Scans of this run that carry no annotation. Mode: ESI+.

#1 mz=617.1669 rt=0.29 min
158.9970:218
173.0125:182
185.0130:188
201.0070:197
203.0227:192
291.0393:191
293.0543:855
311.0648:877
454.0992:222
617.1669:1000

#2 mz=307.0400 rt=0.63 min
170.0726:114
186.0591:32
205.0414:130
206.0554:93
207.0385:1000
208.0425:231
307.0400:85

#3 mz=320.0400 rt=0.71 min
168.0573:138
175.0311:136
193.0416:96
203.0259:1000
204.0311:49
205.0417:99
221.0370:88
284.9997:34
320.0356:400

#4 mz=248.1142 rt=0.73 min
84.9598:116
174.9002:71
192.9112:151
210.9218:70
215.0797:23
217.0962:23
220.9059:20
224.9273:26
230.1039:146
248.1143:1000

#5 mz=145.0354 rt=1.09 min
84.9599:1000
98.0602:93
102.9704:171
120.9811:47
121.9663:127
122.0194:542

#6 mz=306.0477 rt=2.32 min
207.1134:313
251.2806:46
258.0441:83
263.0449:54
286.1251:45
291.0237:93
306.0481:1000

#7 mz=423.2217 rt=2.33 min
72.0817:50
181.0964:59
227.1016:253
237.0854:181
280.1627:68
326.1701:212
334.1370:369
423.2217:1000

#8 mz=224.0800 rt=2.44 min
67.0547:83
125.0155:829
163.0314:102
165.0108:42
179.0625:570
180.0664:34
189.0469:101
206.0734:125
207.0576:1000
208.0613:60

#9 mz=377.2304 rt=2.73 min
53.9570:23
66.9088:24
84.0811:41
86.0969:35
161.1329:32
315.3387:31
377.2333:1000

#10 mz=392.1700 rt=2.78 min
155.0861:48
159.1177:36
201.1642:49
211.1486:233
229.1591:344
247.1697:1000
257.1537:59
259.1707:40
275.1628:197
293.1749:269

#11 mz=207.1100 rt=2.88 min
84.9599:1000
102.9704:151
125.9865:173
143.9970:336
147.0804:65
147.1167:39
161.0965:89
165.1024:708
207.1135:319

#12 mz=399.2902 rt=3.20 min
81.0702:170
95.0857:439
197.1320:165
209.1323:264
223.1484:268
249.1631:300
251.1801:165
363.2693:313
381.2797:867
399.2866:1000

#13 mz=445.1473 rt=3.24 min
86.0960:20
88.0757:65
168.0653:34
180.1021:522
181.1043:100
275.1371:69
347.1606:199
348.1617:71
349.0888:32
445.1439:1000

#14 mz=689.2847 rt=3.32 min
180.1021:285
213.1235:243
271.1459:75
299.1401:253
329.1495:89
343.1656:585
344.1740:1000
466.2346:287
591.3186:556
592.3220:94

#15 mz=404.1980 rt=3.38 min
148.0735:257
184.0736:41
202.0840:1000
327.1685:323
404.1989:52

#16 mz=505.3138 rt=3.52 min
51.9079:45
81.0704:65
121.1018:65
181.2142:64
197.9654:61
299.1760:105
424.2610:146
505.3127:1000

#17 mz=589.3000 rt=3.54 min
120.0422:197
148.0735:280
190.0842:665
202.0838:1000
287.1369:236
315.1695:98
367.1639:90
464.2174:309
492.2466:271
589.3032:424

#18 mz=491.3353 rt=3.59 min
86.0965:75
102.0402:69
180.1013:96
202.9832:82
355.8581:78
469.2141:114
491.3417:1000

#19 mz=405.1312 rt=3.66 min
81.0702:94
95.0857:68
107.0856:73
133.1014:64
173.1334:76
220.1348:77
351.2322:122
369.2426:119
387.2531:132
405.1326:1000

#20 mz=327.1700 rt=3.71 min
81.0700:49
119.0862:32
131.0855:33
148.0733:308
149.0966:33
202.0840:1000
203.0872:44
253.1952:37
291.1960:89
327.1732:260

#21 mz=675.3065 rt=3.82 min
77.9651:78
132.1205:83
180.1020:414
343.1655:1000
343.7069:82
344.1723:96
359.1619:125
468.2480:133
484.2429:91
593.3354:157

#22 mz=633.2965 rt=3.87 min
224.0588:55
241.1736:57
254.0697:87
383.1283:1000
384.1297:67
401.1393:429
508.2123:451
549.9970:52
633.2962:114

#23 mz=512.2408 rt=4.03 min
124.0428:141
166.0871:85
168.1020:121
180.1021:1000
181.1058:37
287.1751:84
288.1587:32
305.1862:270
335.2387:42
430.2697:274

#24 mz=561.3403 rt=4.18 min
116.0713:68
162.0908:42
180.1013:136
206.0813:170
287.2423:40
293.1507:134
331.1642:68
437.2094:198
543.3289:70
561.3430:1000

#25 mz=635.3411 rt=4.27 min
148.0736:189
202.0839:427
204.0632:129
206.0788:191
327.1685:132
331.1630:1000
332.1659:64
635.3405:30

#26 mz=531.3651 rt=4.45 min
95.0859:25
123.0794:29
157.2041:28
168.1023:31
180.1021:29
345.2405:39
363.2505:32
447.3077:31
474.1552:29
531.3698:1000

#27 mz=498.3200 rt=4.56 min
75.0267:1000
81.0702:45
85.0650:52
92.0530:306
95.0855:46
124.0429:258
133.1015:42
335.2372:48
426.2831:48
444.2924:93

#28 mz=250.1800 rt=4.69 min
91.0545:77
92.0575:65
95.0859:49
97.0650:41
149.0956:43
157.1786:41
195.1171:63
205.1174:35
209.1341:50
250.1778:1000

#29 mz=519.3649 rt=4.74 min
107.0494:82
107.0858:58
121.1020:65
145.1330:61
159.1169:63
199.1490:60
289.0688:73
395.1102:59
413.1223:101
519.3726:1000

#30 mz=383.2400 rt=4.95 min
81.0702:89
95.0857:70
105.0705:65
109.1016:66
119.0863:96
121.1016:65
149.0968:44
157.1020:55
172.0764:45
383.2413:1000

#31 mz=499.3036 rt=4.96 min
95.0859:966
97.0764:563
107.0862:943
108.0484:642
121.1017:1000
139.0285:602
159.1178:659
334.9912:587
367.0742:621
471.2947:678

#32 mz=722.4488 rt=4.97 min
138.0916:36
166.0857:43
168.1022:129
180.1021:1000
245.1663:43
287.1756:70
288.1588:50
293.1859:40
305.1858:275
430.2702:387

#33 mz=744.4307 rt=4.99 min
148.0736:593
180.1021:82
202.0840:1000
217.2356:52
232.0601:49
315.1679:264
452.2519:937
495.3335:54
579.1122:76
744.4266:71

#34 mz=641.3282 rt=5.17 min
212.0661:317
224.0662:1000
225.0695:36
315.1679:181
337.1501:615
338.1532:39
349.1507:105

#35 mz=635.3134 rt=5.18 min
224.0602:238
242.0704:66
331.1357:191
343.1422:102
349.1441:1000
350.1470:83
367.1543:263
385.1439:72
456.2168:86
510.2268:135

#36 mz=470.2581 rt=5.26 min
77.0224:43
107.0857:34
109.1013:47
121.1013:31
180.1021:211
333.1818:31
429.2313:250
447.2423:1000
448.2431:93

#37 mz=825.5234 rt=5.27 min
413.2661:131
435.2485:1000
436.2521:103

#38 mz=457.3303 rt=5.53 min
81.0702:325
95.0857:313
97.1013:351
109.1012:313
119.0859:273
121.1013:296
147.1175:285
149.0961:496
439.3225:394
457.3288:1000

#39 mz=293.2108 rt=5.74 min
67.0547:726
79.0549:241
81.0702:987
95.0855:1000
107.0860:306
109.1012:471
123.1173:301
151.1119:511
168.1026:479
293.2134:604

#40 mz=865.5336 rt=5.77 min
80.9481:1000
231.2819:30
437.2646:173
473.2413:324

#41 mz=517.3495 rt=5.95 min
87.0717:35
162.0987:35
226.2375:40
339.2509:49
499.3423:46
517.3467:1000

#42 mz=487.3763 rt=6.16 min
102.8778:195
107.0857:195
141.0735:260
187.1121:1000
430.4308:248
454.9023:234

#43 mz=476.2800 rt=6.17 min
120.9666:165
145.9989:46
149.0967:54
176.9936:85
195.0031:179
313.2746:252
415.2240:191
433.2338:1000
433.2910:55
476.2775:179

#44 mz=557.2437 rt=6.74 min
89.0601:128
90.9770:421
109.9234:76
131.8642:65
421.2688:1000
489.2599:327

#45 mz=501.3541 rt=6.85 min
55.0784:39
64.0701:43
100.1190:44
132.9958:44
173.8703:45
191.0663:47
359.3685:49
392.6646:56
501.3508:1000

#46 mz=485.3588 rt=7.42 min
150.9531:68
179.1692:88
321.2779:94
485.3613:1000

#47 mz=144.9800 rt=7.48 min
62.9295:184
103.9557:112
121.9663:1000
144.9823:44

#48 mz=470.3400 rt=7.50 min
50.9127:33
82.9583:36
288.1774:43
321.2768:358
470.3364:1000

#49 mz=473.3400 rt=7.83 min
64.9779:310
90.9773:42
99.0265:278
121.9730:44
141.0735:1000
159.0838:213
200.9524:284
263.9600:42
297.6820:47
442.2660:46

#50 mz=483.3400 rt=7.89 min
64.9778:46
91.8883:45
184.8885:51
383.2920:645
384.2953:46
483.3460:1000

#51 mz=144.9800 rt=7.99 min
62.9296:189
103.9557:124
121.9664:1000
144.9823:53

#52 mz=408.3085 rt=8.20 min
81.0187:1000
94.0266:445
136.0738:77
150.0888:118
164.1053:91
178.1208:158
206.1516:106
236.1630:147
250.1778:710
266.1728:111

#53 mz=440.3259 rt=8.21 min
63.9324:10
90.9766:23
119.0443:10
142.8969:11
158.0340:182
305.2827:100
440.3267:1000

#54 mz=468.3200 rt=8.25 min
51.0343:37
92.1102:54
126.8700:48
172.0494:64
184.8890:48
194.0294:58
229.2828:57
319.2615:255
468.3210:1000

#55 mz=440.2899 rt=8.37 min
69.8851:26
72.9500:23
78.0820:28
90.9767:109
106.1469:26
162.1847:36
172.0503:38
181.8776:33
291.2299:329
440.2883:1000

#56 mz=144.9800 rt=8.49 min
62.9295:180
103.9557:109
121.9663:1000
144.9823:56

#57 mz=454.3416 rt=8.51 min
56.9532:9
67.0278:10
172.0498:105
196.8763:10
305.2812:103
415.8304:12
454.3422:1000

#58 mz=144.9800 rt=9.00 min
62.9295:197
103.9556:124
121.9662:1000
144.9823:59

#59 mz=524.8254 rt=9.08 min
56.9326:39
184.8892:1000
185.8894:57
252.8767:796
291.0666:56
310.7538:57
320.8641:342

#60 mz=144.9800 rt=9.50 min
62.9295:170
103.9557:118
121.9663:1000
144.9824:59

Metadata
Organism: Rattus norvegicus
Acquired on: Q Exactive
Preparation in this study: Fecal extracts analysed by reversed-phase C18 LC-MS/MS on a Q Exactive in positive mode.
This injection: material: feces; setting: normal light-dark cycle; treatment: prebiotic diet
Project: ONR Primary - Rat - fecal
